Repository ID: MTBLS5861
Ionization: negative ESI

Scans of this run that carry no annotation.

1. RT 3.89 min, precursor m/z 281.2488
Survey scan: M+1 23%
strong (>30%): 126.9040 281.2484
medium (5-30%): 80.9675 97.0680 102.0601 105.0344 122.0240 124.0399 156.0338 169.1379 174.9989 238.0509 253.2193
weak (<5%): 74.9913 102.0966 136.8230 141.0169 141.1717 225.0424 253.0667 257.0724 279.2820

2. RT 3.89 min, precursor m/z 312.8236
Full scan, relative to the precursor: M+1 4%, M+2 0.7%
strong (>30%): 126.9045
medium (5-30%): 199.0304 227.0617 271.0514
weak (<5%): 229.0407

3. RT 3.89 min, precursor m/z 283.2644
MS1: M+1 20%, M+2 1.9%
strong (>30%): 283.2645
medium (5-30%): 126.9052
weak (<5%): 86.8889 86.9753 100.9321 104.0108 125.9655 136.9499 139.0399 141.0322 185.1121 193.1147 206.0597 223.2156 238.0653 242.0950 243.0727 254.0667 259.2536 264.8378 265.1775 280.9622

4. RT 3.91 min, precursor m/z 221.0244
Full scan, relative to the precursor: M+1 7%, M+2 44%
strong (>30%): 93.0324 97.0271 118.0162 118.9952 123.9004 124.0250 134.0037 135.0210 141.0176 151.0398 154.0599 161.0012 162.8929 175.0376 178.0135 178.0513 179.1061 181.0271
medium (5-30%): 96.9615 126.9303 149.0131 196.0293

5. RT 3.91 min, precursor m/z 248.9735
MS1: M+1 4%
strong (>30%): 248.9732
weak (<5%): 77.0405 100.9310 120.0236 120.0497 126.9056 133.0391 134.0226 134.0382 151.0753 156.8814 161.9948 162.0176 163.2017 164.0425 174.9497 184.0012 198.8905 202.1189 212.0111 216.9139 235.0351

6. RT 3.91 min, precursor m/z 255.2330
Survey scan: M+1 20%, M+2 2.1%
strong (>30%): 255.2326
medium (5-30%): 85.0503 99.9267 106.0673 133.0670 136.0028 139.0401 147.0330 156.9800 162.9424 169.1245 197.8563
weak (<5%): 111.0072 127.9851 129.1616 134.0264 135.9142 141.0958 170.0613 178.9548 182.0103 247.0187

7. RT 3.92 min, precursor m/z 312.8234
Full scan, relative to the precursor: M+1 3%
strong (>30%): 126.9047 271.0525
medium (5-30%): 199.0306 227.0624
weak (<5%): 173.9990

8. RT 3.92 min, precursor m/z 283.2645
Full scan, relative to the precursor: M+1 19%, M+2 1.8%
strong (>30%): 126.9047 283.2640
weak (<5%): 91.0526 109.9460 113.0242 122.0263 126.0198 132.9497 163.9997 168.1108 196.9668 197.0877 223.0205 224.9500 225.0491 243.0246 275.2563 276.1670

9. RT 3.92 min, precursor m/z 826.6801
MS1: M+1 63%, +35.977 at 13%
strong (>30%): 826.6802
medium (5-30%): 101.0227 221.0098 473.3099 492.2819 611.0584 628.1854 645.0507 645.6076 646.6219 647.6232 648.6363 663.0887 664.6101 701.5600 731.2741 753.4454 765.7062 780.5047 792.3711 802.2539 813.0283

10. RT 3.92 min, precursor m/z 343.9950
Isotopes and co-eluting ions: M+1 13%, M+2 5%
strong (>30%): 200.9744 212.0248 216.9723 226.9768 256.0172 283.2650 300.0051
medium (5-30%): 121.9593 157.9900 164.0457 169.9742 184.9422 191.0329 199.9895 213.0288 231.1363 238.0824 239.1682 239.1990 257.0028 257.0167 315.0476

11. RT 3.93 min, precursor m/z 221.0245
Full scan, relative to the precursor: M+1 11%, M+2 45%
strong (>30%): 91.0177 92.0241 107.0875 109.0278 118.9909 142.9224 151.0060 161.0049 186.8926 203.0424
medium (5-30%): 72.9441 76.9817 85.0313 108.0231 145.0506

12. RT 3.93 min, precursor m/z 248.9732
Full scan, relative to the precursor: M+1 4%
strong (>30%): 248.9735
medium (5-30%): 96.0084 126.9057
weak (<5%): 78.9600 93.0354 107.0517 116.9280 118.0337 122.0339 123.0432 130.0416 135.0696 137.0851 151.0166 152.0369 163.0013 180.0008 184.0050 184.9378 190.8440 209.0411 246.8339

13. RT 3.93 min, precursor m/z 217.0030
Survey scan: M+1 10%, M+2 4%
strong (>30%): 82.0363 85.0289 99.9234 100.9819 115.0047 116.9294 126.9045 133.0625 142.9259 146.0606 156.9848 161.0036 168.8860 174.9928 199.8496 201.0606
medium (5-30%): 72.8755 114.1120 142.0929 143.8576 144.0543 213.0672

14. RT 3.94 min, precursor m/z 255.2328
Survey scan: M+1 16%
strong (>30%): 255.2317
medium (5-30%): 151.9613
weak (<5%): 99.9242 107.9847 108.0205 116.9266 121.0285 128.0255 134.8443 139.0006 156.1214 161.0121 163.0169 168.2002 180.9899 183.0665 196.8179 200.8582 211.2074 239.0001 241.8209 250.9867

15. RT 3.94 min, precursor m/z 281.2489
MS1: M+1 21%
strong (>30%): 281.2472
medium (5-30%): 71.0500 125.0333 126.9036 127.0591 133.0391 174.9928 179.1072 191.0288 192.8759 194.0455 216.9081 222.8576 238.0506 239.2043 241.1181 261.2327 261.2909
weak (<5%): 131.0745 177.1711 229.0208 264.7672

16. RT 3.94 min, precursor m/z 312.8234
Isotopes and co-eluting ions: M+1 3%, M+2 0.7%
strong (>30%): 126.9047
medium (5-30%): 199.0305 227.0618 271.0512
weak (<5%): 229.0409

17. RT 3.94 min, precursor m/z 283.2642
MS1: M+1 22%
strong (>30%): 126.9048 283.2647
medium (5-30%): 213.0673 238.0527 239.2382
weak (<5%): 78.9594 97.0307 99.0049 123.0099 151.0507 188.0234 200.0800 211.0114 211.2217 256.0874 266.9589 269.0985

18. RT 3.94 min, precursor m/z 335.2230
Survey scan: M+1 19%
strong (>30%): 97.0300 116.9258 124.0553 138.9085 143.9253 161.8962 162.8901 164.9839 167.1085 174.0216 175.0696 178.9589 193.1578 195.9972 205.1680 216.9073 265.0343 302.9641 309.0057 315.9562 321.9423
medium (5-30%): 234.9353

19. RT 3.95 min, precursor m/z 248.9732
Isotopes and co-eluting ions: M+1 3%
strong (>30%): 248.9726
medium (5-30%): 126.9045
weak (<5%): 77.0387 87.0650 93.0357 104.8693 114.0000 116.9274 117.9952 120.0454 125.9265 138.0194 158.8342 162.0185 165.9318 183.9173 197.0820 205.1203 220.1453 221.9701 235.7569 236.2273

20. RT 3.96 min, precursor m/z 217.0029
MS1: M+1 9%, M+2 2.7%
strong (>30%): 78.9592 100.9281 116.9266 118.9935 126.9043 161.0022
medium (5-30%): 93.0328 103.9778 107.0489 111.0190 126.8706 131.0341 138.9422 143.1330 144.9383 145.0279 147.0066 174.9953 177.0214 186.8512 194.1770 205.1210

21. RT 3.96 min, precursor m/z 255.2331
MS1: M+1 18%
strong (>30%): 255.2341
medium (5-30%): 150.9410 215.0646 229.0584 237.2208
weak (<5%): 89.1149 99.9248 100.0512 100.9330 100.9534 124.0610 127.0017 151.0786 155.9557 157.0399 160.9814 168.1012 169.0296 192.9478 193.0959 240.1341

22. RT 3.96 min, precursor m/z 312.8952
strong (>30%): 126.9046 271.0516
medium (5-30%): 199.0307 227.0614 229.0413
weak (<5%): 173.9988

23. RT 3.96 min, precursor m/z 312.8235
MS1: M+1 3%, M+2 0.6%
strong (>30%): 126.9046 271.0516
medium (5-30%): 199.0293 227.0624
weak (<5%): 229.0422

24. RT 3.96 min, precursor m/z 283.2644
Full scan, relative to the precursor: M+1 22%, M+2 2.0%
strong (>30%): 126.9047 283.2635
medium (5-30%): 100.9317 116.9274 212.2007 253.0327
weak (<5%): 94.0279 111.0438 112.9848 125.0093 138.0712 155.1044 166.0292 199.0522 213.2040 227.2010 239.1426 253.0685 259.0982 270.0903

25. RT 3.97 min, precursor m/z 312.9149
strong (>30%): 126.9046 271.0518
medium (5-30%): 199.0303 227.0612
weak (<5%): 272.0540

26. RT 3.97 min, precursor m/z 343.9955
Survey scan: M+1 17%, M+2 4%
strong (>30%): 212.0270 227.9817 256.0161 283.2633 300.0055 343.9995
medium (5-30%): 116.9281 137.9875 149.9819 158.9641 168.9729 168.9853 184.9377 185.9486 196.9331 200.9716 213.0283 226.9749 245.0285 255.0133 272.0463 285.0960

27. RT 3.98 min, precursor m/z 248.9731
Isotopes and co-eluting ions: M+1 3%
strong (>30%): 248.9736
medium (5-30%): 162.0193
weak (<5%): 76.9817 78.9595 98.0228 101.0257 104.9186 105.9559 119.0235 126.9062 148.0389 148.1553 152.1284 161.8079 180.1034 184.0021 189.1924 197.8015 203.0084 212.8575 219.8852 223.8882

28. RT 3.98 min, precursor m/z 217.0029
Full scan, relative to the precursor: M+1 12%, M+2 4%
strong (>30%): 84.0095 99.9271 112.9918 116.9285 118.0257 118.9914 130.0154 156.9845 161.0040 175.9958
medium (5-30%): 85.0652 87.0050 93.0333 97.9685 117.9288 118.9683 139.8931 150.0950 161.0382 198.0185 199.8497 212.2207

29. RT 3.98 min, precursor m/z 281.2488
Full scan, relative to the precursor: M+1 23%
strong (>30%): 126.9037 281.2499
medium (5-30%): 81.0373 116.9276 154.0099 181.0350 206.0800 210.9320 212.2000 228.1197 239.0595 251.1994 265.2524
weak (<5%): 95.0482 126.9302 136.9497 138.0768 152.0001 181.1573 194.0066 211.0178 211.1119

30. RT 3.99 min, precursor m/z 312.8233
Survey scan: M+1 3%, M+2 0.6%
strong (>30%): 126.9046 271.0517
medium (5-30%): 199.0299 227.0608 229.0406
